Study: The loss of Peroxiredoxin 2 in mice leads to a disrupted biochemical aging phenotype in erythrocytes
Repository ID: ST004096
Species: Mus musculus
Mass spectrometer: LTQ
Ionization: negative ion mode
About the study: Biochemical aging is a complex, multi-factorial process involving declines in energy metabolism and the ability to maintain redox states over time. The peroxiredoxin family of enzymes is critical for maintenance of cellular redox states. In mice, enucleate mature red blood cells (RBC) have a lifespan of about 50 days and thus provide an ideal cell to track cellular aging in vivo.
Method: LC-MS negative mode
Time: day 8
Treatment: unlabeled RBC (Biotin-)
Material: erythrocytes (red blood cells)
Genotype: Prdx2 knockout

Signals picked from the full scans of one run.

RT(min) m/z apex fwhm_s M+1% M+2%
6.40 475.8 1.2e3 6 - -
6.40 483.7 1.2e3 3 - -
6.40 523.3 1.1e3 2 - -
6.40 643.0 9.8e2 2 - -
6.40 509.6 9.6e2 3 - -
6.40 288.1 9.4e2 3 - -
6.41 400.1 2.2e3 3 - -
6.41 474.6 1.8e3 5 - -
6.41 406.5 1.5e3 6 - -
6.41 340.3 1.3e3 3 - -
6.41 355.0 1.2e3 6 - -
6.41 555.6 1.2e3 7 - -
6.41 426.5 1.2e3 2 - -
6.41 518.6 1.2e3 4 - -
6.41 516.8 1.1e3 9 - -
6.42 267.3 3.8e3 3 - -
6.42 272.1 1.9e3 4 - -
6.42 438.5 1.6e3 3 - -
6.42 376.3 1.5e3 3 - -
6.42 391.0 1.4e3 5 - -
6.43 233.1 5.4e3 3 - -
6.43 378.5 3.0e3 8 - -
6.43 266.5 2.4e3 8 - -
6.43 327.6 1.8e3 6 - -
6.43 452.5 1.6e3 2 - -
6.43 549.6 1.5e3 2 - -
6.43 375.2 1.4e3 3 - -
6.43 369.1 1.3e3 1 - -
6.43 552.5 1.3e3 2 - -
6.43 489.2 1.2e3 3 - -
6.43 483.2 1.2e3 2 - -
6.43 394.0 1.1e3 3 - -
6.43 432.6 1.0e3 7 - -
6.43 398.5 2.3e3 2 - -
6.43 840.9 1.7e3 2 - -
6.43 344.6 1.5e3 3 - -
6.43 324.5 1.4e3 4 - -
6.43 584.2 1.4e3 3 - -
6.43 306.5 1.0e3 3 - -
6.43 553.1 9.9e2 3 - -
6.44 349.5 1.4e3 6 - -
6.44 433.6 1.2e3 4 - -
6.44 562.6 1.1e3 3 - -
6.44 439.0 1.0e3 2 - -
6.44 481.3 9.7e2 2 - -
6.44 478.9 9.4e2 3 - -
6.45 251.3 4.7e3 6 - -
6.45 226.2 2.5e3 6 - -
6.45 336.6 1.9e3 3 - -
6.45 340.6 1.4e3 3 - -
6.45 524.7 1.2e3 3 - -
6.45 439.5 1.1e3 4 - -
6.45 529.9 1.1e3 4 - -
6.45 502.7 9.8e2 5 - -
6.46 212.2 5.3e3 14 - -
6.46 294.6 1.6e3 1 - -
6.46 276.0 1.5e3 9 - -
6.46 470.0 1.3e3 3 - -
6.46 369.5 1.1e3 2 - -
6.46 431.2 1.1e3 3 - -
6.46 597.8 9.8e2 4 - -
6.46 556.4 9.7e2 3 - -
6.46 461.4 1.7e3 3 - -
6.46 386.0 1.2e3 2 - -
6.46 563.8 1.2e3 3 - -
6.47 288.5 1.3e3 4 - -
6.47 296.2 1.2e3 5 - -
6.47 485.2 1.1e3 3 - -
6.47 530.8 1.0e3 2 - -
6.47 539.7 1.0e3 3 - -
6.47 519.2 9.9e2 4 - -
6.48 338.6 2.8e3 7 - -
6.48 258.4 2.7e3 4 - -
6.48 221.2 2.3e3 11 - -
6.48 272.6 2.1e3 6 - -
6.48 325.2 1.9e3 4 - -
6.48 363.2 1.8e3 3 - -
6.48 411.2 1.6e3 2 - -
6.48 559.5 1.3e3 3 - -
6.48 435.5 1.2e3 4 - -
6.48 500.8 1.1e3 3 - -
6.48 397.4 1.1e3 2 - -
6.48 375.9 1.2e3 3 - -
6.48 434.9 1.1e3 3 - -
6.49 316.1 5.4e3 1 - -
6.49 174.2 2.0e3 12 - -
6.49 351.2 1.8e3 3 - -
6.49 350.0 1.4e3 6 - -
6.49 353.3 1.1e3 4 - -
6.49 476.3 1.1e3 4 - -
6.49 412.2 9.6e2 3 - -
6.50 337.0 1.3e3 2 - -
6.50 439.3 1.1e3 3 - -
6.50 370.9 1.1e3 3 - -
6.50 402.7 1.1e3 4 - -
6.50 358.9 1.1e3 4 - -
6.50 406.6 1.0e3 4 - -
6.50 533.4 1.0e3 4 - -
6.50 413.1 1.0e3 3 - -
6.51 340.8 1.4e3 5 - -
6.51 383.5 1.2e3 4 - -
6.51 379.9 1.4e3 3 - -
6.51 417.5 1.2e3 4 - -
6.51 438.2 1.1e3 5 - -
6.52 287.3 2.6e3 19 - -
6.52 309.1 2.0e3 3 - -
6.52 321.4 1.2e3 3 - -
6.52 292.5 1.0e3 5 - -
6.52 275.7 9.3e2 5 - -
6.53 226.1 1.9e3 3 - -
6.53 453.4 1.0e3 4 - -
6.54 456.6 1.0e3 4 - -
6.54 438.7 1.0e3 2 - -
6.55 246.0 3.9e3 34 - -
6.55 372.9 1.8e3 7 - -
6.55 416.9 1.2e3 4 - -
6.55 339.3 9.5e2 2 - -
6.56 381.1 1.3e3 4 - -
6.56 268.4 1.2e3 4 - -
6.56 337.5 1.0e3 5 - -
6.56 302.7 1.8e3 7 - -
6.56 288.3 1.5e3 4 - -
6.56 458.8 1.2e3 3 - -
6.57 315.4 2.2e3 9 - -
6.57 501.7 1.0e3 4 - -
6.58 266.9 2.5e3 4 - -
6.58 499.0 9.3e2 2 - -
6.59 380.0 1.2e3 2 - -
6.59 339.8 1.0e3 3 - -
6.59 240.1 1.1e3 9 - -
6.60 272.7 1.5e3 5 - -
6.61 492.1 9.9e2 2 - -
6.61 379.3 9.4e2 11 - -
6.62 273.4 1.5e3 3 - -
6.62 314.7 1.5e3 3 - -
6.62 331.6 1.0e3 4 - -
6.62 388.9 9.8e2 1 - -
6.62 258.4 1.4e3 9 - -
6.62 384.3 9.5e2 5 - -
6.63 226.2 1.7e3 4 - -
6.63 430.4 9.9e2 3 - -
6.64 363.2 1.5e3 7 - -
6.64 274.3 1.3e3 7 - -
6.64 333.6 1.0e3 7 - -
6.65 329.0 1.5e3 14 - -
6.65 270.4 1.5e3 19 - -
6.65 302.2 1.4e3 5 - -
6.65 265.0 1.2e3 3 - -
6.65 344.4 1.1e3 5 - -
6.66 313.4 1.0e3 5 - -
6.67 266.3 1.5e3 9 - -
6.67 329.7 1.3e3 10 - -
6.69 332.6 1.3e3 4 - -
6.69 349.9 1.3e3 5 - -
6.69 328.3 1.2e3 6 - -
6.70 262.2 9.6e2 11 - -
6.71 286.7 2.3e3 10 - -
6.72 351.3 2.4e3 12 - -
6.73 314.2 1.6e3 4 - -
6.75 372.6 1.1e3 5 - -
6.76 216.3 1.5e3 5 - -
6.77 363.6 1.2e3 5 - -
6.78 274.7 1.6e3 8 - -
6.78 330.9 1.2e3 6 37 -
6.79 351.2 1.6e3 7 - -
6.79 286.4 1.6e3 4 - -
6.80 275.0 1.1e3 17 - -
6.81 221.1 1.2e3 13 - -
6.82 312.4 1.2e3 6 - -
6.82 274.2 1.3e3 9 - -
6.82 280.5 1.3e3 4 - -
6.82 372.4 1.2e3 5 - -
6.84 386.8 9.6e2 2 - -
6.85 315.4 1.4e3 10 - -
6.85 333.6 1.0e3 5 - -
6.85 206.2 1.3e3 5 - -
6.85 379.8 1.0e3 2 - -
6.88 350.4 1.0e3 13 - -
6.89 373.1 1.4e3 7 - -
6.92 224.1 1.1e3 14 - -
6.93 266.8 9.9e2 5 - -
6.94 261.0 1.6e3 6 - -
6.94 240.4 9.8e2 4 - -
6.95 314.3 1.1e3 13 - -
6.95 260.1 9.8e2 6 - -
6.95 330.7 1.3e3 2 - -
6.95 259.9 9.7e2 3 - -
6.96 316.4 1.9e3 7 - -
6.99 203.9 9.5e2 3 - -
6.99 294.9 9.4e2 12 - -
7.00 226.2 1.7e3 6 - -
7.01 314.8 9.7e2 4 - -
7.02 379.2 9.5e2 3 - -
7.05 206.2 1.4e3 3 - -
7.05 364.3 1.4e3 4 - -
7.06 244.6 1.5e3 5 - -
7.08 316.8 2.0e3 3 - -
7.12 274.3 1.4e3 4 - -
7.13 328.8 1.1e3 3 - -
7.18 268.5 1.0e3 5 - -
